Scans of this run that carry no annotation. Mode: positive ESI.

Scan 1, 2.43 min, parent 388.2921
374.1747 4
373.2310 4
372.2307 19
371.2269 100
371.1723 3
369.1518 3
329.2037 3
327.2024 7
283.1708 6
265.1637 4
243.0757 3
239.1507 3
233.1440 3
221.1382 6
207.1372 4
178.1156 3
177.1128 38
133.0856 33

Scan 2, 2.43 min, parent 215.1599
213.1211 37
187.0713 25
186.1261 27
182.1438 25
179.1100 72
179.0683 32
178.0692 24
177.1286 25
170.1335 27
156.1088 41
155.1062 100
154.1221 40
152.0857 26
137.0975 25
126.1308 27
125.9896 34
109.1034 32
99.0459 26

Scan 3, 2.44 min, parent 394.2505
377.2106 40
372.8156 37
329.1784 56
314.1344 38
313.2083 38
300.0930 46
294.0307 37
278.1583 46
267.9863 47
265.1216 100
255.1533 37
238.1229 59
237.1263 47
233.1279 37
229.1181 78
201.1264 37
131.0726 37
127.0878 38

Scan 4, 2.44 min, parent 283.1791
281.1372 100
281.0999 67
266.1488 50
217.0731 37
213.0173 38
198.1271 32
197.0818 32
191.1828 33
183.1031 32
172.0920 37
163.1448 32
162.9899 34
136.0797 30
133.0995 34
123.0829 34
121.0662 55
116.0631 32
112.0815 30

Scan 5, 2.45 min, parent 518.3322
505.9631 40
428.0973 49
402.1291 46
372.1888 44
337.1114 56
319.1157 100
318.1327 38
301.1512 49
265.1425 41
253.0937 54
209.1377 38
188.0679 41
186.1224 87
169.1004 37
156.1410 37
148.0884 37
144.0704 37
120.0810 41

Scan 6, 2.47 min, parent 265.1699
251.0851 26
247.1322 34
231.1285 34
227.0704 31
201.1263 32
193.0846 100
189.0917 29
187.1147 42
185.1028 28
173.1343 33
159.1141 30
159.0807 50
153.0692 26
135.0782 23
133.0658 43
115.0542 26
111.0435 42
106.0723 23

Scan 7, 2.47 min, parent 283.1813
281.1346 100
265.1395 66
260.0998 34
251.0857 79
247.1323 24
227.0719 39
218.0736 25
209.0741 21
201.0033 22
185.0977 23
184.0378 21
172.0593 70
158.9988 23
155.0646 20
151.0355 20
139.0788 22
115.0116 25
105.0713 20

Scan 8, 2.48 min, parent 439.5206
437.1866 24
435.4685 31
435.2261 74
434.9767 100
431.2265 38
430.7217 23
430.4723 38
409.2148 27
408.7179 36
334.1479 37
253.0948 30
221.0756 66
186.1205 28
169.1003 23
159.1100 31
129.1019 70
110.0719 35
106.0498 27

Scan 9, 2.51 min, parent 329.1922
275.1266 6
250.0729 5
233.1174 14
233.0809 13
215.1050 23
215.0692 9
203.0706 6
187.1112 8
173.1289 7
173.0600 17
157.0642 5
149.0955 17
149.0592 33
145.0633 11
144.0576 9
131.0485 14
120.0837 6
107.0487 100

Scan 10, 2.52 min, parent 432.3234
417.2582 5
416.2570 18
415.2531 100
397.2412 2
372.2269 2
371.2254 8
327.1972 4
309.1873 3
265.1640 4
250.0741 1
221.1372 8
219.1199 2
178.1139 2
177.1122 24
175.0961 2
134.0891 2
133.0853 27
131.0707 2

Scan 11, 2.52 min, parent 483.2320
481.1777 85
477.5834 59
437.2232 70
394.1902 57
354.6789 70
339.1113 70
315.1311 87
283.1530 74
277.1146 61
250.0802 100
247.1058 80
229.0784 54
226.1447 63
209.1204 72
201.0850 61
186.9625 54
137.0589 61
107.0514 78

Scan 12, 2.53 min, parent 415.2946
371.2275 13
356.2344 5
356.2101 6
328.2032 11
327.1992 13
309.1957 5
283.1724 7
265.1647 5
250.0716 10
223.1110 5
222.1469 4
221.1408 16
178.1157 6
177.1134 51
175.0972 8
135.1003 4
133.0855 100
131.0734 6

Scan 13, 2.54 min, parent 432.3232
430.2077 5
417.2610 4
416.2572 14
415.2535 100
412.1929 2
371.2278 3
327.2023 3
309.1892 3
283.1744 2
277.1148 2
265.1647 5
221.1385 11
178.1146 2
177.1124 15
175.0973 2
134.0910 2
133.0860 28
123.0432 2

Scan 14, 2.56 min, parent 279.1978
263.1413 5
262.1500 4
234.1682 7
233.1679 5
231.1091 8
225.0847 5
221.0963 4
186.0558 4
167.0908 9
166.0870 32
151.0943 5
149.0227 5
132.1018 6
131.1022 4
121.0858 16
120.0804 100
120.0381 4
103.0529 11

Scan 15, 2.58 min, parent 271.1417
269.1648 64
256.1516 36
255.1279 39
253.0203 44
247.0270 100
239.1018 36
235.7868 41
228.0805 38
224.0566 34
221.0903 47
210.9989 34
209.0544 47
195.0938 39
157.0643 38
148.1199 42
134.9779 34
128.0625 36
77.0407 38

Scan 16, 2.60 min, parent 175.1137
172.0372 7
167.9955 6
158.0894 15
157.0850 100
150.9745 8
147.1174 6
141.0917 9
140.0772 10
139.0748 28
135.9465 6
129.0909 10
128.0444 7
122.0483 6
115.0512 6
111.0811 49
97.9901 7
97.0633 13
95.0832 7

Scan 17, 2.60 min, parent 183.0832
181.0471 14
170.0561 59
169.0501 12
155.0693 33
155.0333 21
154.0611 41
153.0539 100
143.0627 8
141.0530 15
140.0478 21
137.0602 9
127.0397 12
125.0579 38
123.0445 63
123.0233 11
112.0154 10
110.0365 21
95.0489 25

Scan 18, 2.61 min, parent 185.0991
183.1003 10
170.0565 79
167.1092 19
164.1138 9
155.0695 12
154.0606 44
153.0552 100
147.0815 10
139.0415 15
135.0402 7
126.0626 14
125.0607 28
123.0807 18
123.0430 10
121.0662 8
110.0341 9
95.0489 7
95.0134 10

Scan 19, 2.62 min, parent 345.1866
245.1880 20
242.1746 13
230.1549 13
229.1575 20
215.1380 17
213.1614 41
199.1795 20
186.1719 13
185.1627 48
181.0827 12
181.0538 13
164.0775 21
163.0756 100
155.1141 17
151.0393 12
119.0531 12
106.0367 18
105.0338 68

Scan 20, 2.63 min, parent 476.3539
461.2861 5
460.2834 20
459.2800 100
441.2691 2
416.2552 2
415.2550 5
372.2250 2
371.2276 3
353.2150 3
327.2009 2
309.1921 4
265.1644 7
221.1382 7
178.1126 2
177.1120 20
175.0949 2
134.0897 2
133.0858 25

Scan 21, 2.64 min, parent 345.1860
342.2344 14
309.1143 18
306.0221 13
245.1829 38
233.1532 21
230.1593 15
225.0910 19
215.1404 25
215.0819 13
213.1607 91
211.0764 32
185.1648 100
183.1488 15
178.0756 16
173.1160 14
164.0771 25
163.0762 98
105.0324 87

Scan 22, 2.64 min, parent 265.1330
250.1107 21
249.1112 100
247.1398 17
221.1191 15
217.0856 33
208.1034 30
207.0981 65
205.0878 57
203.0658 20
194.0869 16
190.0591 31
187.0772 15
173.0584 28
159.0784 16
147.0419 16
145.0650 17
120.0818 22
115.0557 37

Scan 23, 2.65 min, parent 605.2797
603.7124 32
602.7143 100
602.2117 53
573.5155 21
524.5392 23
365.1335 52
316.1145 24
269.1201 27
268.1266 40
265.1408 24
256.1483 23
250.1149 23
249.1085 83
217.0693 33
199.0629 26
181.0479 22
116.0716 27
115.0500 24

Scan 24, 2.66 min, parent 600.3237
443.2287 5
268.1269 5
267.1214 57
251.1277 9
250.1160 20
249.1122 100
233.1165 3
231.0976 8
221.1146 3
219.0982 5
216.0773 3
204.0779 4
199.0703 4
189.0895 5
187.0751 11
179.0576 4
161.0588 3
159.0805 5

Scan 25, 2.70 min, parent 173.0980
171.1023 10
156.0755 15
155.0697 100
147.0823 8
144.0920 8
141.0578 10
132.0041 6
129.0557 15
127.0753 14
115.0670 7
113.0584 8
111.0438 67
101.0602 38

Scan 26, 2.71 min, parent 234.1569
223.0903 3
219.1053 5
218.1104 15
217.1074 100
200.1059 3
199.0983 11
191.1013 3
177.0862 2
174.0839 5
173.0810 28
172.0398 3
155.0698 12
149.9696 3
129.0581 2
127.0788 3
111.0428 13
104.0628 3
99.0419 4

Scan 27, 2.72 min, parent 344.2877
283.1071 9
246.1846 13
246.0819 9
245.1895 22
227.1764 11
219.1079 9
213.1603 45
199.1808 15
186.1656 11
185.1651 75
183.1462 12
183.1121 21
182.0499 13
181.0475 46
164.0784 52
163.0757 100
127.0362 8
105.0324 40

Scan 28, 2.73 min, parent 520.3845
505.3085 5
504.3086 24
503.3056 100
459.2800 4
415.2556 4
397.2462 3
357.1794 2
353.2154 4
327.2001 3
311.1703 2
309.1911 5
265.1632 6
244.0937 2
221.1370 7
179.1240 2
177.1115 15
175.0988 3
133.0860 24

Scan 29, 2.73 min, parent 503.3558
459.2772 10
441.2648 8
415.2511 15
397.2397 8
371.2245 10
327.2067 9
309.1917 21
283.1732 11
265.1632 29
261.1098 7
245.1408 6
221.1373 17
219.1214 7
178.1142 15
177.1114 100
134.0875 8
133.0857 89
129.1041 10

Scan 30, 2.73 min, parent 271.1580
269.1581 43
269.1335 97
268.1653 44
253.1439 46
253.1125 100
243.1029 57
242.0685 40
233.0803 46
219.0078 41
196.0837 40
195.1027 83
195.0771 43
189.0471 60
168.0573 40
139.0506 40
129.0950 41
128.1142 41
76.9988 40

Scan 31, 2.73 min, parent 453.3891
451.7031 6
377.1431 5
371.6991 7
343.1035 9
325.0832 7
281.0941 6
240.0936 10
239.0879 100
238.1066 7
227.0867 13
209.0811 15
182.0521 7
181.0491 37
167.0870 5
155.0706 9
140.0462 13
121.0815 7
96.0804 9

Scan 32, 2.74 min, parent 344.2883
336.6954 9
326.0437 11
325.0891 14
309.1974 10
233.0620 8
213.1586 13
210.1569 8
199.1832 8
199.0587 14
185.1682 24
181.0490 69
164.0802 39
163.0747 100
141.0956 13
136.0820 9
120.0815 13
109.0292 9
105.0337 29

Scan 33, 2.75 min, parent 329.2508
327.2153 20
312.1977 45
311.2087 47
294.1908 20
267.2185 25
239.1016 18
235.7682 18
202.1041 17
195.0826 18
175.1204 39
158.0911 28
155.1052 67
149.0581 100
143.1031 17
130.0660 20
116.0695 31
112.0848 17
105.0333 57

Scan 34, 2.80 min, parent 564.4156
550.3406 3
549.3399 8
548.3350 23
547.3326 100
503.3048 3
485.2946 2
459.2796 5
353.2138 4
327.2007 3
309.1912 6
307.1506 3
283.1511 2
265.1633 5
265.1230 2
221.1378 10
178.1119 3
177.1115 10
133.0849 16

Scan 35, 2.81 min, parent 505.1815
502.1206 66
480.6603 35
440.7576 43
396.2574 38
391.7187 35
365.0892 36
343.0981 50
338.0759 36
270.0570 39
261.1154 39
254.1219 53
244.2202 41
231.1021 42
211.1369 35
182.0516 62
181.0536 100
111.0754 35
110.0697 57

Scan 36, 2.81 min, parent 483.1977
343.1044 18
325.0919 10
283.1483 8
283.0837 8
265.1418 9
265.1063 8
249.0747 6
240.0910 4
239.0878 8
231.0663 16
207.0690 4
199.0598 14
182.0524 10
181.0488 100
153.0540 13
151.0392 4
138.0299 6
108.0189 5

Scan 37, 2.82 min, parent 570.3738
568.2407 44
567.5266 40
563.3046 43
553.3351 63
517.5090 40
517.0974 41
491.2924 44
483.1745 43
433.7312 38
361.1639 100
348.1709 38
329.0844 52
258.1122 41
249.1098 53
187.1474 38
147.0425 40
133.1063 49
127.0900 68

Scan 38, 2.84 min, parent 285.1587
283.1487 100
255.1055 45
252.9885 37
237.0952 37
213.1188 38
208.9508 40
196.0363 43
191.0594 50
183.1245 43
169.0899 37
165.0780 40
149.0651 43
145.0650 37
127.0564 37
126.0587 38
121.1012 37
117.0677 38
112.0709 37

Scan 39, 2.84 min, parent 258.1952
253.0708 30
229.0784 35
227.1385 32
209.0716 32
188.0556 49
161.0411 31
160.0617 100
155.0522 37
155.0324 31
152.0439 27
141.0389 38
133.0778 27
119.0345 55
111.9489 29
110.1031 52
107.0761 31
105.0387 35
95.0522 30

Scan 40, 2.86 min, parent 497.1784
495.1830 4
344.1035 5
343.1013 24
337.1046 2
325.0915 11
303.0971 2
267.1564 4
239.0904 3
200.0684 2
199.0602 12
193.0476 3
182.0540 9
181.0495 100
155.0741 3
153.0542 7
140.0464 4
138.0324 3
110.0359 3

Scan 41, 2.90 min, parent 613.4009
588.6373 63
572.5258 61
569.1102 63
533.2137 61
517.3043 63
517.1024 61
478.2836 81
457.0649 63
436.1501 68
401.6510 61
397.1251 61
353.1418 66
299.0881 63
200.0995 59
183.0520 71
137.0580 100
110.0698 59
99.0835 59

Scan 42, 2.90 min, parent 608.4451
592.3650 24
591.3607 100
517.5004 14
517.1015 16
509.6196 13
363.1545 17
337.1007 13
325.2016 18
309.1398 20
268.1882 13
268.1631 16
267.1558 18
265.1685 12
263.1391 13
221.0785 12
199.0798 13
177.1125 28
133.0872 15

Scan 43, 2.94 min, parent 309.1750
307.1458 100
289.1805 61
277.0618 78
257.0943 39
223.1319 78
219.0844 42
217.1610 39
214.1186 38
186.0393 36
165.0652 39
163.1296 45
155.1068 36
143.0723 45
141.0899 36
121.1012 39
121.0391 39
111.0084 44
105.0346 34

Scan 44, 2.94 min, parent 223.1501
221.1188 33
220.1363 29
214.1193 75
211.1092 29
207.1342 63
207.1012 60
195.1188 28
181.9989 27
179.1401 35
177.0730 30
173.1056 27
163.1311 100
160.0788 30
151.1235 28
149.0954 29
132.0509 34
97.0652 26
93.0660 27

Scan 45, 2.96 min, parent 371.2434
369.2208 8
210.1571 12
209.1534 25
192.1461 20
191.1428 99
173.1309 6
149.1328 12
138.0989 12
137.0959 43
135.0772 8
134.1034 8
133.1013 100
123.0790 7
122.0724 14
121.1000 7
109.1011 8
107.0861 14
105.0698 8

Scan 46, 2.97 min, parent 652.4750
650.3510 7
636.3900 59
635.3854 100
591.3585 7
485.2999 7
398.2536 6
397.2460 11
369.2247 9
353.2213 17
337.1027 54
309.1926 9
267.1644 7
265.1646 9
221.1378 9
178.1183 8
177.1096 18
133.0853 36
131.0725 8

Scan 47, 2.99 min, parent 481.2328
434.1612 6
433.1604 20
421.1650 35
401.1375 6
315.1192 9
297.1101 47
285.1117 31
253.0862 9
225.0910 11
222.0627 8
211.0711 8
205.0616 9
194.0767 10
193.0628 8
153.0651 6
138.0648 11
137.0596 100
122.0350 8

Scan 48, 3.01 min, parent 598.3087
419.1600 7
402.1596 16
401.1597 35
330.1058 6
328.1726 6
315.0881 8
266.1093 15
265.1066 100
235.0960 22
218.0879 8
217.0882 10
206.0865 7
205.0836 37
203.0671 8
202.0620 8
173.0586 22
167.0695 20
145.0642 9

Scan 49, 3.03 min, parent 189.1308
172.1042 19
171.1014 69
169.0821 2
167.0535 2
163.0050 2
153.0903 12
145.1080 2
143.1063 16
136.0807 3
135.0799 13
126.0992 11
125.0959 100
117.0686 3
108.0886 2
107.0863 12
98.1033 3
97.1015 29
91.0558 3

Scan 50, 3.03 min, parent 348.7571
347.1423 10
341.1989 16
340.7095 32
340.2081 37
307.1186 11
276.1522 11
265.1650 15
243.1499 22
221.1380 9
217.1060 10
186.1185 12
185.1145 100
177.1097 20
177.0887 10
175.0756 8
133.0848 19
121.0705 8
109.0631 9

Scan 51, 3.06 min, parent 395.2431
393.1929 100
392.1873 54
358.2677 57
335.1830 59
327.2079 52
323.2099 61
319.1477 78
246.1723 57
230.1419 54
229.0844 52
217.1111 72
210.1165 52
209.0485 54
165.0039 57
162.0642 61
132.0874 50
120.0837 50
109.0624 100

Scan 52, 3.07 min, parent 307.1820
305.1362 100
297.1413 22
291.1498 29
288.1753 22
260.1318 25
252.1669 41
245.0505 24
244.1487 21
234.1712 22
208.1067 25
193.0854 25
169.0873 23
165.0908 23
161.0941 23
129.1040 20
121.1012 21
114.1028 24
109.0998 22

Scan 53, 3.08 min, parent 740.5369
724.4393 59
723.4323 100
704.2903 13
703.9633 12
615.2608 12
563.3611 13
515.8954 12
451.2340 13
441.2644 19
403.6974 13
384.4724 13
331.1425 15
309.1847 16
221.1413 17
177.1098 45
159.0990 16
133.0865 51
92.0579 13

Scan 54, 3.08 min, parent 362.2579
343.1500 20
327.2211 18
324.2161 15
268.0959 18
265.1661 27
243.1517 31
221.1380 76
200.1331 17
199.1236 87
177.1121 100
168.1078 21
167.0704 14
164.0754 13
163.0743 82
155.0984 30
133.0858 42
105.0325 32
102.0690 22

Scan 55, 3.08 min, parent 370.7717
362.7231 46
362.2228 100
340.2080 13
265.1627 15
243.1476 12
222.1375 11
221.1361 18
211.1684 58
210.1144 21
209.1540 13
208.1342 10
199.1255 14
188.1021 14
177.1122 30
166.0888 15
135.1142 10
133.0864 33
124.0837 10

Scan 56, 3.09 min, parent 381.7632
379.1715 8
373.7142 18
373.2114 100
372.2379 8
371.7368 8
371.2307 18
370.7365 27
365.1703 8
363.2221 9
362.7256 19
362.2240 31
359.1773 8
276.1598 12
233.0701 11
221.1386 8
185.1097 9
166.0881 10
133.0866 14

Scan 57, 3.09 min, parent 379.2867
373.7141 45
373.2122 100
371.2332 42
370.7342 67
363.2221 43
362.7235 38
362.2203 88
327.1324 13
320.1501 21
276.1571 21
254.1414 13
232.1300 19
221.1414 25
199.1302 14
195.1231 18
177.1113 36
147.0816 14
133.0878 23

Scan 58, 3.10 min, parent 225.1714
209.1212 8
208.1417 21
207.1379 100
191.1076 12
163.1093 8
151.1127 9
149.0938 14
149.0585 8
145.1040 9
137.0974 12
135.1170 7
133.1023 9
131.0851 8
125.0972 8
123.0812 9
121.1011 7
111.0462 9
95.0469 8

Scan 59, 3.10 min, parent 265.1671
263.1246 100
255.1467 42
249.1499 78
246.0631 42
235.0679 41
223.0872 42
209.1161 76
207.0982 64
205.1216 42
190.0582 58
189.1273 41
187.1501 42
181.1013 42
177.0861 46
167.1069 41
149.0893 80
147.1124 41
115.0542 41

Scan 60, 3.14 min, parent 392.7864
391.2019 16
385.2375 21
384.7350 25
384.2329 100
373.2121 14
362.2179 20
276.1612 11
265.1635 20
261.1579 20
243.1496 17
232.1271 13
230.1539 13
221.1364 22
199.1241 27
177.1108 42
144.0739 21
133.0876 29
124.0841 16

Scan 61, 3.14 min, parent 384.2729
382.2553 15
382.2201 27
340.2031 14
285.1856 15
265.1624 37
243.1508 57
221.1375 100
204.8096 13
199.1256 98
185.1152 21
177.1108 58
164.0954 13
155.0986 35
146.0964 15
137.0601 13
133.0856 92
124.0774 26
109.0582 13

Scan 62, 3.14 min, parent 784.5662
768.4613 88
767.4626 100
547.6992 23
500.1919 30
496.1844 34
441.2709 28
439.7477 22
353.2210 42
335.1609 22
291.1354 22
221.1432 26
217.1344 30
185.1209 21
144.0846 24
141.0907 25
135.0840 22
133.0865 34
129.0690 21

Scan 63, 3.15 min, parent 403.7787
402.2332 15
401.7644 11
396.2271 16
395.7265 57
395.2239 100
393.7636 11
393.2480 49
392.7482 49
384.7321 10
384.2314 32
351.1898 14
257.0749 10
232.1232 19
196.0807 10
188.1065 14
177.1153 11
166.0860 13
133.0849 33

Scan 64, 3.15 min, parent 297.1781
295.1893 3
282.1828 5
281.1806 3
279.1339 3
278.1744 4
257.2501 6
201.1314 4
191.1066 11
185.0965 5
177.0916 7
159.1152 3
149.0578 4
134.0681 15
133.0648 100
108.0519 4
107.0489 50
105.0713 15
103.0527 6

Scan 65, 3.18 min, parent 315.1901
299.1497 9
295.1252 8
282.2047 15
241.1845 7
237.0900 8
207.1794 8
207.1010 10
201.1641 8
177.0955 9
173.1329 7
150.0636 16
149.0594 100
147.1173 8
133.1011 13
133.0679 10
121.1011 7
107.0491 29
105.0322 31

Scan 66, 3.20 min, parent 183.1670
181.0494 61
172.0927 7
171.0715 6
165.0878 11
160.9679 7
160.1038 6
159.9680 7
159.0639 6
157.1403 23
156.1384 100
153.0525 20
138.9522 5
137.0276 7
125.0613 5
121.1012 6
111.0060 6
108.0236 8
95.0130 10

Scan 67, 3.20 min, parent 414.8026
406.2468 18
362.2259 3
353.2119 3
285.1641 2
284.1610 4
254.1396 3
243.1499 2
235.0834 3
234.0808 14
233.0782 100
221.1369 3
210.1148 3
206.1343 3
205.1299 6
181.0495 3
177.1098 4
167.0717 3
133.0851 4

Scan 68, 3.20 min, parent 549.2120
547.2336 7
489.1720 6
387.1633 7
365.1436 10
339.1407 6
339.1086 11
338.1056 20
337.1036 100
326.0903 7
300.1651 6
233.0806 11
222.0728 7
197.1096 7
195.0020 7
185.0831 9
182.0490 12
181.0537 11
171.0632 7

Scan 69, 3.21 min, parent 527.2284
345.1026 2
344.1066 4
343.1025 17
325.0931 9
275.0935 2
199.0604 12
186.0831 2
185.0805 21
183.0540 2
182.0533 10
181.0497 100
155.0693 2
154.0612 7
153.0545 10
140.0471 3
139.0386 3
125.0589 7
110.0363 6

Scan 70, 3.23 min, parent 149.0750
146.0558 2
138.0654 1
134.1015 2
124.0466 2
113.0096 1
111.0566 2
106.0364 11
105.0672 2
105.0336 100
104.9776 2
101.1066 1
98.9193 1
93.0718 1
77.8772 2

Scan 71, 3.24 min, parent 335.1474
333.1648 59
330.7966 26
316.1295 39
299.1946 25
280.1982 26
255.1787 27
230.0689 100
225.2755 25
222.1173 25
220.1658 25
217.0848 26
215.0215 51
199.0237 25
197.1181 24
195.0993 24
150.0633 36
149.0597 74
142.0396 26

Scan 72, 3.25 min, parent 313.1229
311.1851 9
279.1358 13
271.2650 7
261.1831 12
230.0635 7
209.1192 8
197.0174 7
193.0909 9
191.1095 8
183.0976 7
152.0463 7
151.0392 20
150.0663 13
149.0601 100
137.0974 7
121.1012 13
106.0395 11
105.0339 18

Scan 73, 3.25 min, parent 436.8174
435.2128 30
428.7656 66
428.2622 72
383.2322 22
374.1256 23
317.7021 35
309.1836 26
283.0241 26
265.1593 33
263.1292 26
254.1391 51
221.1413 33
199.1275 40
188.1006 22
177.1130 46
166.0871 37
151.0770 22
133.0864 100

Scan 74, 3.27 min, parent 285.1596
278.1846 60
276.1455 70
262.0574 67
249.1494 86
245.0597 56
242.7990 58
232.1473 70
229.0482 63
207.1411 56
205.1586 56
183.1459 58
181.1227 100
173.0949 56
149.0772 58
139.0763 56
128.0601 63
115.0541 63
107.0893 56

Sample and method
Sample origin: Homo sapiens
Instrument: maXis
Study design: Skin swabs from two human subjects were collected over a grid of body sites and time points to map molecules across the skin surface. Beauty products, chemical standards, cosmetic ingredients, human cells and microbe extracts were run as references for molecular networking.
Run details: material: skin swab
Study: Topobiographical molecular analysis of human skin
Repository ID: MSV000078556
